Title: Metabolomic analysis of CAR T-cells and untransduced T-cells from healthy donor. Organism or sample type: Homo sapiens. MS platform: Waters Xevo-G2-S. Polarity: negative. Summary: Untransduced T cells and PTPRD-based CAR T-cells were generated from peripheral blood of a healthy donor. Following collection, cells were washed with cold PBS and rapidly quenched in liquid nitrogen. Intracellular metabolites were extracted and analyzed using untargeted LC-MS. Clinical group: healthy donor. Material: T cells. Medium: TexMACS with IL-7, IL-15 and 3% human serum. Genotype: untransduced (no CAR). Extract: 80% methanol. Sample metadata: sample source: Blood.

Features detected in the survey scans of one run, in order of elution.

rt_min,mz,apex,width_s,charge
10.21,329.243,2.1e4,6,1
10.21,268.878,5.6e3,49,-
10.23,453.226,1.5e4,4,-
10.23,313.177,7.3e3,59,-
10.23,200.888,6.1e3,516,-
10.23,352.915,3.8e3,10,-
10.25,251.134,2.1e4,5,-
10.25,312.134,6.9e3,12,-
10.25,232.931,4.2e3,66,-
10.25,319.122,3.9e3,4,-
10.27,211.141,5.8e3,7,-
10.28,531.264,7.0e3,6,-
10.28,601.348,5.9e3,6,-
10.28,779.280,5.1e3,4,-
10.32,154.979,4.3e3,54,-
10.33,547.976,1.5e4,310,-
10.33,256.965,3.8e3,15,-
10.37,431.243,3.6e4,4,1
10.37,453.226,1.3e4,5,-
10.37,428.951,3.8e3,25,-
10.39,193.096,1.3e4,9,1
10.42,392.889,4.2e3,5,-
10.42,398.909,4.1e3,28,-
10.44,187.140,2.5e4,5,-
10.44,301.175,1.2e4,7,-
10.44,215.136,1.0e4,4,-
10.44,317.103,6.5e3,4,-
10.44,421.220,5.2e3,7,-
10.44,198.969,3.9e3,38,-
10.44,114.939,3.9e3,195,-
10.45,326.986,1.9e4,7,-
10.45,352.918,4.6e3,19,-
10.51,383.115,1.7e4,4,-
10.51,389.133,1.5e4,4,-
10.51,451.105,8.8e3,5,-
10.51,457.123,8.7e3,3,-
10.51,277.151,4.0e3,5,-
10.52,295.135,7.0e3,15,-
10.52,243.168,5.0e3,5,-
10.52,341.198,4.7e3,23,-
10.54,172.978,4.4e3,14,-
10.56,329.186,9.5e3,3,-
10.56,294.963,5.2e3,224,-
10.56,180.071,4.3e3,6,-
10.56,306.938,3.9e3,9,-
10.57,491.208,2.1e4,4,-
10.57,149.066,1.5e4,4,-
10.57,215.173,4.7e3,5,-
10.59,309.111,9.4e3,8,-
10.59,341.194,4.7e3,7,-
10.63,280.992,3.2e4,6,1
10.63,227.136,5.6e3,7,-
10.64,324.189,7.2e3,4,-
10.64,254.937,4.8e3,12,-
10.64,146.941,4.6e3,321,-
10.64,299.159,4.4e3,19,-
10.66,243.004,6.7e3,116,-
10.66,392.873,3.7e3,8,-
10.68,505.150,4.9e3,128,-
10.69,315.191,1.1e4,4,-
10.71,337.186,4.2e3,6,-
10.71,394.905,3.7e3,38,-
10.73,526.240,2.1e4,4,-
10.73,257.147,1.4e4,5,-
10.73,548.221,7.0e3,4,-
10.73,213.156,4.9e3,8,-
10.73,279.131,4.6e3,4,-
10.73,341.117,4.0e3,19,-
10.78,341.197,5.3e3,8,-
10.80,309.181,2.5e4,6,1
10.80,1156.112,9.3e3,4,-
10.80,268.202,5.8e3,7,-
10.80,441.141,3.8e3,27,-
10.81,242.006,1.5e4,269,-
10.81,226.974,7.0e3,134,-
10.81,377.172,6.5e3,5,-
10.81,241.153,6.1e3,4,-
10.83,1191.129,1.3e4,3,1
10.83,1192.635,5.2e3,3,-
10.85,445.202,3.3e4,5,1
10.85,491.209,2.6e4,3,-
10.85,211.043,1.4e4,5,-
10.87,149.066,9.7e3,7,1
10.87,545.280,5.1e3,6,-
10.88,473.198,8.2e3,5,-
10.90,214.059,1.4e4,4,-
10.92,329.244,1.4e4,5,1
10.92,420.911,3.9e3,17,-
10.95,465.230,9.5e3,86,-
10.95,211.141,4.6e3,12,-
10.99,325.077,4.2e3,5,-
10.99,306.939,4.1e3,9,-
11.00,372.915,2.6e4,4,-
11.00,570.865,2.4e4,6,-
11.00,121.035,1.9e4,4,-
11.00,191.953,1.7e4,6,-
11.00,180.921,1.6e4,5,-
11.00,248.914,1.3e4,6,-
11.00,147.002,1.3e4,4,-
11.00,178.956,7.9e3,248,-
